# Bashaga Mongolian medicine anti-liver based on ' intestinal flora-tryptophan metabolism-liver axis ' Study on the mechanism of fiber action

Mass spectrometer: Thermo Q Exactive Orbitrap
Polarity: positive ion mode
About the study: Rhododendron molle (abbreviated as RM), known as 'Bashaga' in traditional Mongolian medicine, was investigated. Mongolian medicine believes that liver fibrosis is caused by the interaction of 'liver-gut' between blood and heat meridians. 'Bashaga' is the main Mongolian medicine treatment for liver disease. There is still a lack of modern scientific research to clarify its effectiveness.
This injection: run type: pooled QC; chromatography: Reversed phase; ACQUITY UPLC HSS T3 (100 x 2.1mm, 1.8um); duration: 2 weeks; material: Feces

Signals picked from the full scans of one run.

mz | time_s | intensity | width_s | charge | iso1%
132.0324 | 756 | 2.1e5 | 30 | - | -
569.4314 | 758 | 1.2e6 | 11 | - | -
145.9857 | 758 | 6.4e5 | 19 | - | -
445.8346 | 758 | 4.2e5 | 45 | - | -
685.4948 | 758 | 4.0e5 | 8 | - | -
856.3586 | 758 | 3.9e5 | 13 | 2 | 72
147.9838 | 758 | 3.1e5 | 13 | - | -
512.3798 | 758 | 2.9e5 | 19 | - | -
101.0351 | 758 | 2.9e5 | 17 | - | -
840.8600 | 758 | 2.8e5 | 15 | - | -
526.3948 | 758 | 2.6e5 | 19 | - | -
684.2028 | 758 | 2.4e5 | 25 | - | -
721.3968 | 758 | 2.4e5 | 21 | - | -
709.5149 | 758 | 2.3e5 | 11 | - | -
577.3192 | 758 | 2.2e5 | 19 | - | -
314.3055 | 758 | 2.1e5 | 23 | - | -
401.3416 | 760 | 6.5e5 | 15 | - | -
109.5221 | 760 | 4.7e5 | 19 | - | -
447.2877 | 760 | 3.9e5 | 17 | - | -
798.5682 | 760 | 2.9e5 | 15 | - | -
429.3730 | 762 | 2.0e6 | 9 | 1 | 32
371.3156 | 762 | 1.6e6 | 9 | - | -
663.4534 | 762 | 1.2e6 | 21 | 1 | 49
439.3189 | 762 | 8.9e5 | 11 | - | -
862.6836 | 762 | 8.0e5 | 15 | 1 | 56
685.4350 | 762 | 7.7e5 | 21 | 1 | 44
402.3492 | 762 | 6.7e5 | 9 | - | -
461.2358 | 762 | 3.5e5 | 15 | - | -
403.3531 | 762 | 3.5e5 | 9 | - | -
103.9559 | 762 | 3.5e5 | 15 | - | -
708.5121 | 762 | 3.0e5 | 15 | - | -
417.3361 | 762 | 3.0e5 | 9 | - | -
385.3471 | 762 | 2.9e5 | 11 | - | -
419.2943 | 762 | 2.8e5 | 13 | - | -
398.2413 | 762 | 2.5e5 | 40 | - | -
440.2856 | 762 | 2.4e5 | 17 | - | -
530.8128 | 762 | 2.4e5 | 23 | - | -
383.3311 | 762 | 2.3e5 | 15 | - | -
633.4530 | 762 | 2.2e5 | 28 | - | -
793.6076 | 762 | 2.2e5 | 15 | - | -
751.3719 | 762 | 2.0e5 | 17 | - | -
589.4276 | 762 | 1.9e5 | 15 | - | -
425.3051 | 762 | 1.7e5 | 13 | - | -
841.1123 | 762 | 1.6e5 | 15 | - | -
854.8723 | 762 | 1.5e5 | 11 | - | -
110.5222 | 765 | 7.8e5 | 9 | - | -
359.1677 | 765 | 2.3e5 | 19 | - | -
123.9411 | 765 | 2.2e5 | 15 | - | -
139.9148 | 765 | 2.1e5 | 15 | - | -
130.5334 | 765 | 1.9e5 | 19 | - | -
647.4277 | 767 | 4.4e5 | 9 | - | -
542.5146 | 767 | 3.5e5 | 13 | - | -
149.0824 | 767 | 1.9e5 | 17 | - | -
367.3360 | 769 | 1.2e6 | 13 | 1 | 40
407.3673 | 769 | 6.8e5 | 15 | - | -
534.4886 | 769 | 2.4e5 | 9 | - | -
564.4965 | 769 | 1.9e5 | 9 | - | -
612.4169 | 771 | 9.3e5 | 13 | 1 | 60
112.0510 | 771 | 8.4e5 | 11 | - | -
583.4145 | 773 | 1.5e6 | 11 | - | -
566.4118 | 773 | 3.9e5 | 11 | - | -
